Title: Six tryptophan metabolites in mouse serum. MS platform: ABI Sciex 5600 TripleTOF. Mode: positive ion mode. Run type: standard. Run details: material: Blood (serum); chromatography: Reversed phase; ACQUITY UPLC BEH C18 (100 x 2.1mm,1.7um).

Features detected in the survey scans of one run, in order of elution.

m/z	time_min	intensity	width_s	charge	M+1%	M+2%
815.0522	17.87	3.3e3	18	2	107	-
770.5677	17.87	2.6e3	13	-	-	-
745.5556	17.87	2.5e3	111	-	-	-
824.6310	17.87	2.2e3	18	-	-	-
755.5788	17.87	1.9e3	47	-	-	-
824.5456	17.87	1.4e3	18	-	-	-
721.5804	17.87	1.1e3	16	-	-	-
184.0710	17.87	1.1e3	10	-	-	-
870.8223	17.92	4.7e3	91	-	-	-
760.6724	17.92	2.8e3	18	-	-	-
758.1520	17.92	2.8e3	21	-	-	-
771.6060	17.92	2.7e3	21	-	-	-
413.2803	17.92	2.6e3	78	-	-	-
843.4549	17.92	2.4e3	18	-	-	-
848.6142	17.92	2.0e3	13	-	-	-
799.6019	17.92	1.8e3	67	-	-	-
780.5876	17.92	1.8e3	13	-	-	-
888.5292	17.92	1.1e3	8	-	-	-
660.3047	17.96	4.9e3	129	-	-	-
775.6024	17.96	4.2e3	85	-	-	-
793.5541	17.96	3.1e3	49	-	-	-
805.5706	17.96	2.5e3	21	-	-	-
839.6258	17.96	2.2e3	31	-	-	-
659.2814	17.96	1.9e3	8	-	-	-
773.6175	17.96	1.8e3	41	-	-	-
871.8744	17.96	1.8e3	18	-	-	-
870.5481	17.96	1.3e3	16	-	-	-
843.9783	17.96	1.2e3	36	-	-	-
423.7632	17.96	1.2e3	44	-	-	-
789.5464	17.96	1.1e3	21	-	-	-
796.6196	18.00	6.8e3	199	-	-	-
776.5553	18.00	3.7e3	36	-	-	-
860.6030	18.00	3.5e3	16	-	-	-
818.5966	18.00	2.9e3	21	-	-	-
637.3025	18.00	2.8e3	13	-	-	-
816.8309	18.00	1.8e3	8	-	-	-
786.0936	18.00	1.6e3	26	-	-	-
784.1048	18.04	4.3e3	28	-	-	-
828.0708	18.04	1.9e3	34	-	-	-
796.5749	18.04	1.8e3	41	-	-	-
794.6089	18.04	1.5e3	44	-	-	-
730.5692	18.04	1.5e3	31	-	-	-
353.1555	18.04	1.1e3	16	-	-	-
799.6657	18.09	4.0e3	39	-	-	-
796.7481	18.09	1.8e3	52	-	-	-
124.0862	18.09	1.1e3	21	-	-	-
822.0948	18.09	1.1e3	31	-	-	-
814.6209	18.13	1.2e4	355	1	38	-
804.5986	18.13	2.1e3	18	-	-	-
406.3401	18.13	1.2e3	18	-	-	-
436.2652	18.13	1.1e3	10	-	-	-
822.6267	18.17	3.4e3	26	1	32	-
793.5563	18.17	3.0e3	34	-	-	-
785.0886	18.17	2.9e3	23	-	-	-
754.5643	18.17	2.2e3	57	-	-	-
876.5754	18.17	1.5e3	13	-	-	-
866.5385	18.17	1.4e3	36	-	-	-
818.5745	18.17	1.3e3	10	-	-	-
748.6016	18.22	2.2e3	44	-	-	-
800.6637	18.22	2.1e3	10	-	-	-
822.6412	18.22	1.8e3	21	1	61	-
502.3778	18.22	1.2e3	18	-	-	-
844.5232	18.22	1.2e3	21	-	-	-
627.5379	18.22	1.2e3	21	-	-	-
840.5821	18.22	1.1e3	23	-	-	-
772.6168	18.26	6.0e3	28	-	-	-
842.9791	18.26	2.3e3	28	-	-	-
803.5645	18.26	1.7e3	13	-	-	-
776.6070	18.26	1.6e3	34	-	-	-
827.5588	18.26	1.4e3	23	-	-	-
421.2704	18.26	1.3e3	10	-	-	-
384.8251	18.26	1.1e3	18	-	-	-
660.3071	18.30	4.2e3	34	-	-	-
759.5746	18.30	2.5e3	23	-	-	-
457.3505	18.30	2.2e3	31	-	-	-
770.6054	18.30	2.0e3	28	-	-	-
858.5758	18.30	2.0e3	16	-	-	-
806.5786	18.30	1.8e3	16	-	-	-
771.5877	18.30	1.6e3	13	-	-	-
425.7860	18.30	1.2e3	10	-	-	-
786.0865	18.35	2.3e3	31	-	-	-
501.3761	18.35	1.9e3	26	-	-	-
758.5705	18.35	1.7e3	34	-	-	-
838.5515	18.35	1.7e3	18	1	81	-
909.5046	18.35	1.6e3	10	-	-	-
458.3542	18.35	1.5e3	8	-	-	-
826.5461	18.35	1.4e3	10	-	-	-
752.5577	18.39	2.2e3	23	-	-	-
795.7423	18.43	3.9e3	54	-	-	-
809.0837	18.43	3.8e3	49	-	-	-
815.0613	18.43	3.7e3	47	-	-	-
801.6161	18.43	3.6e3	23	-	-	-
824.6157	18.43	3.6e3	28	-	-	-
797.5890	18.43	3.4e3	13	2	57	-
779.5762	18.43	3.0e3	21	-	-	-
920.2076	18.43	2.1e3	52	-	-	-
839.6236	18.43	2.1e3	13	-	-	-
846.6331	18.43	1.9e3	21	-	-	-
806.5661	18.43	1.8e3	13	-	-	-
802.6310	18.43	1.7e3	23	-	-	-
888.5306	18.43	1.4e3	18	-	-	-
798.6077	18.48	3.1e3	13	-	-	-
908.5107	18.48	2.1e3	28	-	-	-
799.5887	18.48	2.0e3	18	-	-	-
831.9492	18.48	1.9e3	18	-	-	-
839.0570	18.48	1.6e3	44	2	87	-
730.5824	18.48	1.5e3	26	-	-	-
827.6181	18.48	1.3e3	18	-	-	-
890.5243	18.48	1.2e3	16	-	-	-
445.7635	18.48	1.0e3	23	-	-	-
768.5542	18.52	5.5e3	44	-	-	-
784.0964	18.52	4.6e3	65	-	-	-
800.6720	18.56	2.8e3	13	-	-	-
720.5887	18.56	2.6e3	158	-	-	-
897.1096	18.56	1.8e3	21	-	-	-
413.3221	18.56	1.7e3	34	-	-	-
787.6773	18.61	3.7e3	28	-	-	-
759.6310	18.61	2.8e3	44	-	-	-
821.6249	18.61	2.1e3	8	-	-	-
776.5580	18.61	1.9e3	52	-	-	-
384.3246	18.61	1.4e3	31	-	-	-
776.6172	18.61	1.4e3	21	-	-	-
446.2696	18.61	1.3e3	21	-	-	-
860.6129	18.61	1.3e3	49	-	-	-
744.5484	18.65	3.2e3	21	-	-	-
754.5737	18.65	2.0e3	39	-	-	-
339.1623	18.65	1.5e3	21	-	-	-
810.0913	18.65	1.3e3	21	-	-	-
882.4845	18.65	1.1e3	16	-	-	-
843.9824	18.65	1.1e3	44	-	-	-
862.6268	18.69	2.2e3	18	-	-	-
780.5901	18.69	1.3e3	23	-	-	-
446.7643	18.69	1.3e3	28	-	-	-
858.5839	18.74	3.1e3	21	1	42	-
820.6163	18.74	2.8e3	31	-	-	-
816.0658	18.74	2.0e3	10	-	-	-
319.1590	18.74	1.7e3	16	-	-	-
828.0781	18.74	1.3e3	16	-	-	-
784.5700	18.78	3.5e3	47	-	-	-
821.5821	18.78	3.1e3	21	2	70	-
507.3642	18.78	2.7e3	62	-	-	-
892.8767	18.78	1.6e3	10	-	-	-
871.8746	18.78	1.4e3	39	-	-	-
445.7660	18.78	1.2e3	36	-	-	-
787.6026	18.82	1.1e6	21	-	-	-
786.6962	18.82	6.3e3	21	-	-	-
819.5950	18.82	2.0e3	34	-	-	-
795.5699	18.82	2.0e3	34	-	-	-
423.2627	18.82	1.5e3	18	-	-	-
802.6180	18.82	1.2e3	26	-	-	-
785.6511	18.86	5.5e3	135	-	-	-
769.5868	18.86	2.7e3	18	-	-	-
865.5301	18.86	1.9e3	23	-	-	-
826.5611	18.86	1.8e3	26	-	-	-
771.6023	18.86	1.6e3	21	-	-	-
748.5952	18.86	1.3e3	18	-	-	-
721.5919	18.86	1.3e3	26	-	-	-
859.6092	18.86	1.3e3	39	-	-	-
384.3276	18.86	1.3e3	13	-	-	-
397.1806	18.86	1.2e3	41	-	-	-
863.6293	18.86	1.2e3	23	-	-	-
744.5573	18.91	3.2e3	16	-	-	-
794.5963	18.91	2.3e3	28	-	-	-
820.8810	18.91	2.0e3	16	-	-	-
877.5703	18.91	2.0e3	18	-	-	-
839.0692	18.91	1.8e3	31	-	-	-
888.5365	18.91	1.7e3	16	-	-	-
341.1747	18.91	1.3e3	21	-	-	-
770.5709	18.91	1.3e3	21	-	-	-
627.5338	18.91	1.2e3	21	-	-	-
839.5519	18.91	1.2e3	41	1	51	-
446.7595	18.91	1.1e3	18	-	-	-
479.3367	18.91	1.1e3	26	-	-	-
412.7772	18.95	6.2e3	31	2	62	-
760.6514	18.95	4.7e3	10	-	-	-
790.6154	18.95	4.4e3	21	-	-	-
800.6137	18.95	4.3e3	57	-	-	-
793.5661	18.95	3.1e3	13	-	-	-
848.6137	18.95	1.6e3	28	-	-	-
806.0878	18.95	1.5e3	21	-	-	-
774.5996	18.99	5.3e3	262	-	-	-
786.0882	18.99	3.6e3	34	-	-	-
822.5907	18.99	2.5e3	18	-	-	-
832.5919	18.99	2.4e3	26	2	73	-
842.9721	18.99	1.9e3	16	-	-	-
793.0670	18.99	1.8e3	13	-	-	-
799.6025	18.99	1.8e3	28	-	-	-
862.6194	18.99	1.7e3	13	-	-	-
831.9529	18.99	1.2e3	13	-	-	-
897.1168	18.99	1.2e3	21	-	-	-
808.5811	19.04	5.5e4	381	1	50	-
856.5809	19.04	1.1e4	91	1	63	29
794.7326	19.04	6.5e3	16	-	-	-
799.6719	19.04	2.7e3	13	-	-	-
815.5675	19.04	2.3e3	16	-	-	-
404.7879	19.04	2.1e3	21	-	-	-
776.6024	19.04	2.0e3	13	-	-	-
805.5697	19.04	1.7e3	16	2	128	-
731.5826	19.04	1.5e3	13	-	-	-
661.3061	19.04	1.5e3	13	-	-	-
